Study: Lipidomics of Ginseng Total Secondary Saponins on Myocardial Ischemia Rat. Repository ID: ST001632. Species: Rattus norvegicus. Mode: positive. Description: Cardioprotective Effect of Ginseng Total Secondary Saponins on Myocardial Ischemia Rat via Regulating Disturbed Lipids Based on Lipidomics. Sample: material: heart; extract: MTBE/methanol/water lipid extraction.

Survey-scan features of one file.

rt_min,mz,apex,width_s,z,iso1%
7.60,524.275,1.3e5,14,1,26
7.60,1045.625,1.0e5,14,1,60
7.60,1021.625,1.0e5,4,1,63
7.62,542.321,5.0e4,4,-,-
7.62,546.347,3.5e4,8,-,-
7.63,548.274,4.7e4,5,-,-
7.63,566.321,3.8e4,5,-,-
7.68,570.355,1.6e5,6,1,37
7.70,504.300,2.3e4,5,-,-
7.70,980.581,1.7e4,5,-,-
7.74,1029.594,6.9e4,6,1,64
7.74,502.306,9.7e3,5,-,-
7.76,528.308,5.6e5,7,1,32
7.76,550.290,4.9e4,7,-,-
7.76,1055.610,3.4e4,4,-,-
7.76,998.629,1.5e4,5,-,-
7.79,1023.641,3.1e4,5,-,-
7.80,496.340,8.2e5,6,1,26
7.82,518.322,1.1e5,6,-,-
7.82,546.355,7.9e4,6,1,31
7.88,454.293,4.8e4,6,1,24
7.88,792.595,1.2e4,31,-,-
7.93,504.309,5.2e4,6,1,33
7.94,814.577,2.3e4,10,-,-
7.94,528.330,2.3e4,7,-,-
7.94,574.313,1.7e4,4,-,-
7.94,678.478,1.7e4,5,-,-
7.97,570.355,6.3e4,7,1,31
8.00,1013.654,3.7e4,6,-,-
8.00,586.309,1.5e4,6,-,-
8.00,522.334,9.3e3,13,-,-
8.02,496.339,2.0e6,6,1,25
8.02,518.322,2.4e5,6,1,27
8.02,991.672,1.1e5,5,1,64
8.02,634.452,1.0e4,6,-,-
8.03,1023.641,3.2e4,5,1,53
8.03,1017.688,3.0e4,5,-,-
8.05,949.624,2.3e4,4,-,-
8.08,528.308,3.2e5,6,1,29
8.08,550.290,4.0e4,5,-,-
8.08,981.593,3.9e4,4,1,36
8.09,522.355,7.6e5,9,1,26
8.09,454.293,1.8e5,5,1,24
8.09,544.337,9.5e4,8,1,28
8.09,975.641,4.5e4,4,-,-
8.09,476.274,2.1e4,4,-,-
8.16,425.214,1.5e4,10,-,-
8.16,548.351,9.9e3,7,-,-
8.22,480.308,1.3e5,7,1,23
8.22,554.324,2.5e4,5,-,-
8.22,502.290,2.4e4,7,-,-
8.22,504.309,1.4e4,6,-,-
8.23,403.232,1.4e4,11,-,-
8.26,572.371,1.7e5,6,1,30
8.26,425.266,3.0e4,6,-,-
8.26,442.292,2.3e4,5,-,-
8.28,594.353,5.7e4,6,-,-
8.31,522.355,6.7e5,6,1,27
8.31,544.337,4.6e5,6,1,25
8.31,814.577,3.3e4,11,1,35
8.31,966.399,3.3e4,9,-,-
8.31,612.324,3.1e4,6,-,-
8.31,701.493,3.1e4,9,-,-
8.34,552.306,1.4e5,7,-,-
8.34,1059.641,9.2e4,5,1,70
8.34,504.342,3.4e4,5,-,-
8.36,530.324,1.0e6,7,1,30
8.36,574.288,2.3e4,7,-,-
8.37,482.360,8.7e4,7,-,-
8.39,480.309,2.0e5,5,1,24
8.39,644.207,8.0e4,32,-,-
8.39,704.265,4.5e4,33,-,-
8.39,548.371,4.5e4,5,-,-
8.39,1009.626,3.8e4,6,1,40
8.40,502.290,2.2e4,5,-,-
8.40,792.594,1.5e4,6,-,-
8.43,403.233,1.3e5,6,1,21
8.43,425.214,9.3e4,8,1,19
8.43,827.439,8.3e4,6,1,45
8.43,822.484,1.0e4,7,-,-
8.50,506.324,1.5e4,6,-,-
8.51,705.268,2.3e4,19,-,-
8.54,510.355,5.8e4,5,-,-
8.54,815.580,1.5e4,12,-,-
8.56,712.194,4.0e4,18,1,43
8.56,645.211,3.0e4,32,-,-
8.56,583.324,2.2e4,6,-,-
8.56,548.371,1.4e4,4,-,-
8.57,618.361,8.7e4,8,1,33
8.57,601.334,7.6e4,8,1,29
8.57,623.316,4.0e4,8,1,28
8.57,645.298,1.0e4,6,-,-
8.64,508.376,2.9e4,8,-,-
8.64,468.308,1.8e4,8,-,-
8.67,712.245,2.7e4,14,1,46
8.68,526.314,1.0e5,7,1,26
8.68,548.296,1.8e4,7,-,-
8.78,556.339,2.6e4,7,1,42
8.93,702.496,1.1e4,6,-,-
8.98,483.327,1.1e4,6,-,-
9.02,532.340,2.0e4,5,-,-
9.04,524.324,1.1e4,6,-,-
9.04,524.332,1.1e4,8,-,-
9.07,524.371,3.1e6,8,1,26
9.07,546.353,3.5e5,8,1,26
9.07,1047.735,1.3e5,5,1,67
9.07,1069.719,4.1e4,5,-,-
9.07,614.340,2.1e4,8,-,-
9.13,1005.688,8.5e4,6,1,61
9.16,482.324,1.0e6,6,1,23
9.16,963.641,1.9e5,5,1,56
9.16,504.306,1.2e5,7,1,29
9.16,985.622,3.8e4,5,1,39
9.16,526.288,1.7e4,7,-,-
9.18,558.355,2.9e4,6,-,-
9.21,788.608,1.4e4,6,-,-
9.22,403.233,2.3e4,11,-,-
9.22,704.265,1.0e4,15,-,-
9.25,470.324,9.7e4,6,1,29
9.25,453.297,7.1e4,7,1,22
9.25,475.279,4.7e4,7,-,-
9.25,550.387,3.9e4,7,1,38
9.25,792.595,2.0e4,17,-,-
9.25,809.621,1.0e4,11,-,-
9.25,680.515,9.6e3,11,-,-
9.32,465.236,7.1e4,6,1,33
9.32,991.386,2.6e4,5,1,56
9.35,508.340,2.4e4,6,-,-
9.41,510.391,1.1e4,7,-,-
9.45,409.292,9.9e3,6,-,-
9.46,442.389,1.6e4,6,1,24
9.56,846.651,1.6e4,7,1,60
9.58,538.387,3.9e4,6,1,31
9.66,496.340,1.6e4,13,-,-
9.71,679.511,2.3e4,25,-,-
9.71,403.233,2.2e4,22,-,-
9.72,814.577,6.8e4,15,1,48
9.72,701.493,5.0e4,17,1,34
9.76,927.661,1.2e4,14,1,66
9.80,461.264,1.2e4,8,-,-
9.84,591.296,1.6e4,7,-,-
9.85,904.693,2.0e4,7,1,50
9.90,508.418,2.8e4,8,1,27
10.00,654.331,2.6e4,5,1,40
10.00,439.133,2.2e4,6,-,-
10.02,552.402,1.1e4,6,-,-
10.03,711.574,3.0e4,5,-,-
10.03,737.570,2.6e4,5,1,40
10.03,769.507,1.4e4,6,1,42
10.03,732.615,1.3e4,4,-,-
10.05,691.565,1.2e4,4,-,-
10.05,686.610,1.1e4,4,-,-
10.08,510.355,1.1e4,8,-,-
10.10,962.735,1.7e4,7,1,56
10.31,510.430,1.0e4,7,-,-
10.31,795.523,9.8e3,9,-,-
10.34,763.605,2.6e4,7,1,48
10.34,1020.777,2.2e4,6,1,51
10.34,789.601,2.0e4,5,1,66
10.34,409.271,9.7e3,5,-,-
10.39,701.493,8.1e4,8,1,48
10.39,814.577,7.0e4,8,1,52
10.39,927.661,1.2e4,7,-,-
10.48,733.453,1.6e4,5,-,-
10.48,619.613,1.1e4,6,-,-
10.51,425.215,2.4e4,43,-,-
10.53,562.465,2.3e4,6,1,29
10.56,717.458,2.2e5,5,1,43
10.56,490.425,1.1e4,11,-,-
10.56,1078.819,1.1e4,7,1,67
10.58,403.233,4.5e4,7,-,-
10.58,738.387,4.1e4,6,1,33
10.58,489.295,2.0e4,6,-,-
10.58,467.313,1.9e4,6,-,-
10.58,482.284,1.3e4,4,-,-
10.58,484.340,9.7e3,5,-,-
10.71,404.236,1.1e4,8,-,-
10.74,482.284,6.5e5,5,1,39
10.81,942.546,5.4e4,14,1,47
10.81,767.637,2.2e4,4,-,-
10.81,793.632,1.0e4,4,-,-
10.83,925.520,3.7e4,13,1,53
10.85,447.344,4.1e4,12,1,31
10.85,947.502,1.2e4,13,-,-
10.86,442.389,6.7e4,8,1,22
10.86,463.318,1.1e4,8,-,-
10.89,675.676,2.5e5,5,1,47
10.92,750.600,3.1e4,4,-,-
10.92,728.618,2.0e4,8,-,-
10.92,785.590,1.3e4,4,-,-
10.94,814.578,3.4e4,6,1,53
10.94,649.660,2.8e4,4,-,-
10.94,702.497,1.7e4,7,-,-
10.97,492.424,1.3e5,8,1,36
10.97,702.603,2.9e4,4,1,63
10.97,409.379,1.7e4,6,-,-
10.99,477.394,1.1e4,6,-,-
10.99,724.585,9.4e3,5,-,-
11.00,803.543,4.7e5,7,1,53
11.00,429.240,7.8e4,8,1,21
